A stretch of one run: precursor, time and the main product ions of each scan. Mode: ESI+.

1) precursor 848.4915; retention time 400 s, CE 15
54.0553;427
55.0005;459
57.9664;417
59.0348;494
60.9220;378
67.9231;536
69.9518;395
74.1086;486
74.9709;489
76.0704;508
84.0458;430
85.8778;572
86.0969;663
128.0460;745
129.1026;409
134.1372;476
143.9140;479
147.9168;490
166.8266;542
207.1668;434
252.7166;840
256.7253;366
303.3476;359
517.9183;388
773.9729;399
782.2031;361
821.1481;662
828.2432;555
831.9387;364
835.2524;519
836.5627;391
839.0380;558
841.4799;622
842.8034;999
843.2242;657
846.5694;484

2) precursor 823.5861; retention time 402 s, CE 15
84.0455;394
84.0825;523
129.1028;999
159.0913;410
170.0597;382
181.0599;394
187.1442;407
210.8690;768
213.0930;369
645.3249;410
707.3606;377
707.4448;454
714.4641;418
734.5075;482
734.8650;482
739.7324;545
751.5822;469
754.3924;446
766.8715;460
772.6783;702
780.6736;424
781.1519;680
784.4690;416
786.3727;438
786.9167;462
787.2111;531
790.5035;999
791.9582;637
794.9624;446
807.4062;484
811.1644;801
812.0847;740
813.3569;377
814.5016;677
819.0037;542
821.3548;490

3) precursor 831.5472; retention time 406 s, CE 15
84.0807;330
85.0831;216
104.0539;252
110.0685;204
120.0800;370
159.0757;264
184.0727;999
192.0784;210
195.0734;204
215.1440;210
228.1313;390
265.9745;306
285.0892;228
345.1710;425
390.1847;204
396.2133;210
426.6550;210
431.1761;246
462.5078;300
475.2213;252
477.2595;246
484.2294;216
618.8219;216
648.1974;252
658.9487;210
666.8505;216
686.5692;443
724.5351;222
727.5383;252
748.7418;371
793.2604;496
793.2811;585
793.7786;294
795.6277;216
808.9536;365
824.8843;222

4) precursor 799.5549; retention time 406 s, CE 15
70.0661;435
84.0799;369
112.0886;342
120.0796;290
129.1015;999
130.0524;422
137.0718;322
159.0942;516
184.0730;804
201.1096;302
210.0432;335
226.1196;335
235.1262;315
268.1411;289
368.1371;362
399.0004;329
401.2122;288
429.1975;442
477.2355;302
488.5924;369
618.2953;375
635.3552;422
643.6526;436
659.5425;603
682.1926;617
692.3453;342
710.7531;429
731.0444;362
731.3587;375
738.1260;309
744.5052;684
763.6515;798
764.2528;402
783.8270;650
793.3888;342
795.5473;329

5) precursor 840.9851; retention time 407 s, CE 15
110.0708;827
120.0099;419
202.0872;462
256.1266;698
280.7015;859
342.1436;548
374.1874;752
404.1597;580
406.7528;634
491.2091;483
517.2780;440
521.2850;548
532.2711;537
551.7634;548
569.5350;451
583.2964;763
597.8268;623
637.3399;462
649.8162;473
650.5803;935
672.3164;666
680.8631;623
682.3531;752
682.5714;999
694.5918;537
703.8230;440
725.8600;612
730.3947;612
734.3841;784
758.8149;784
764.7642;473
774.3229;623
791.3766;666
796.6513;784
814.9368;687
835.7468;698

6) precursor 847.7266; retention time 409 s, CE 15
84.0441;306
84.0824;315
86.0977;390
129.1007;508
136.0765;495
165.1028;509
178.1348;347
188.0775;463
280.1274;544
316.7342;463
532.6951;306
545.4546;310
630.9699;405
695.7423;513
728.7153;333
754.5918;382
767.5732;675
784.5200;643
786.7507;702
793.1795;554
798.1219;594
812.0198;410
812.8000;526
822.0822;625
822.8475;513
823.1245;779
823.7925;554
829.6025;733
829.9073;779
832.8936;315
832.9106;463
834.3719;378
839.9911;432
841.0953;999
845.3884;428
845.5495;900

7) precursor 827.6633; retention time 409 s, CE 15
84.0814;417
129.1028;765
159.0926;302
199.0739;319
201.1207;310
237.1207;395
343.1802;336
385.1614;302
443.2855;404
607.6674;315
651.6784;489
694.3402;506
697.4331;383
710.0989;370
711.9578;918
715.3461;310
718.1297;310
737.9980;387
739.1346;332
754.3919;408
755.3550;349
755.7567;298
757.7753;468
758.8757;306
760.5934;999
769.4876;357
776.4324;349
785.4137;340
799.3900;349
800.1774;425
800.7537;336
813.6161;527
816.6747;302
819.1558;519
820.8727;659
822.6954;663

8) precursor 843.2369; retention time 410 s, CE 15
83.0603;565
120.0824;375
139.0916;726
165.8783;492
185.1618;443
453.2788;346
520.1237;312
582.6526;292
670.3321;297
672.3360;414
688.3381;409
690.3340;283
721.3632;297
731.9327;473
748.1592;439
750.8664;346
753.6357;395
755.3699;390
757.0278;634
767.1140;351
769.4918;497
773.6517;570
777.1801;283
782.0812;370
783.9434;341
798.9189;317
804.3435;463
806.6821;546
810.4060;385
812.3779;575
814.3925;497
817.3095;999
819.2947;502
819.4108;380
824.4199;327
838.2896;385

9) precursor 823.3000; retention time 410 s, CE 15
84.0460;321
110.0724;416
201.1173;315
235.1188;322
240.1378;369
247.1202;315
384.2573;335
448.2430;369
453.2017;282
515.2722;322
545.2878;302
557.9766;429
569.2159;463
616.0709;429
616.6648;369
619.7908;288
630.3189;282
639.2745;409
644.1667;335
667.0219;690
679.3915;476
695.6837;376
696.8844;463
698.3342;315
746.1129;999
770.9833;422
772.1434;302
776.7781;329
777.4308;510
781.4315;416
782.7909;409
787.1059;409
789.0389;570
806.9257;416
812.2933;925
814.2417;550

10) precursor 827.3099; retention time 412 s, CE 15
285.0874;410
339.1176;349
348.1581;211
388.1913;227
426.7273;219
439.0814;215
499.3759;244
514.2748;435
588.6551;321
628.7151;292
669.3514;345
670.0950;248
694.6737;361
717.7913;337
717.8676;227
721.9717;439
735.3741;280
759.3386;386
759.3884;516
760.3279;317
767.6130;532
770.7221;231
774.4653;398
776.0413;231
777.1495;235
781.6465;333
783.4225;235
786.7570;398
790.7554;333
792.0821;268
797.5585;240
798.2127;999
801.3092;487
802.5128;317
803.3953;482
819.4412;223

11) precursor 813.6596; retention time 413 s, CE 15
84.0799;208
110.0720;292
141.9153;364
177.0747;132
184.0721;999
221.1224;156
315.9112;187
424.5129;179
434.2414;145
435.1629;216
435.1983;213
500.0107;124
546.7603;148
579.3450;174
644.2231;127
647.5825;127
650.3342;269
659.8110;171
663.9957;140
699.3865;145
715.1006;169
716.3768;132
720.8917;285
723.7952;198
741.1602;171
744.4090;174
758.3575;140
759.0873;193
770.3569;195
773.7814;200
782.4348;161
783.5377;171
790.5980;203
794.2049;224
803.4017;156
807.9053;193

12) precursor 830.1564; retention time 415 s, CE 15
82.9845;270
85.0843;320
110.0696;295
130.0553;741
268.1396;328
286.0931;362
294.1435;303
334.1079;311
346.1994;261
386.6929;328
463.2035;480
507.2797;278
528.6716;270
579.2134;270
594.4888;270
594.8635;270
603.9200;379
628.5247;328
648.9721;337
666.8641;303
668.6348;345
670.3198;311
674.5613;589
737.1321;328
739.0211;413
756.2954;286
761.6210;278
787.9371;303
790.4285;640
793.2657;999
793.2821;338
793.7581;430
799.7509;935
804.3932;278
810.3989;303
827.3606;446

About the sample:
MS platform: Waters SYNAPT G2-S
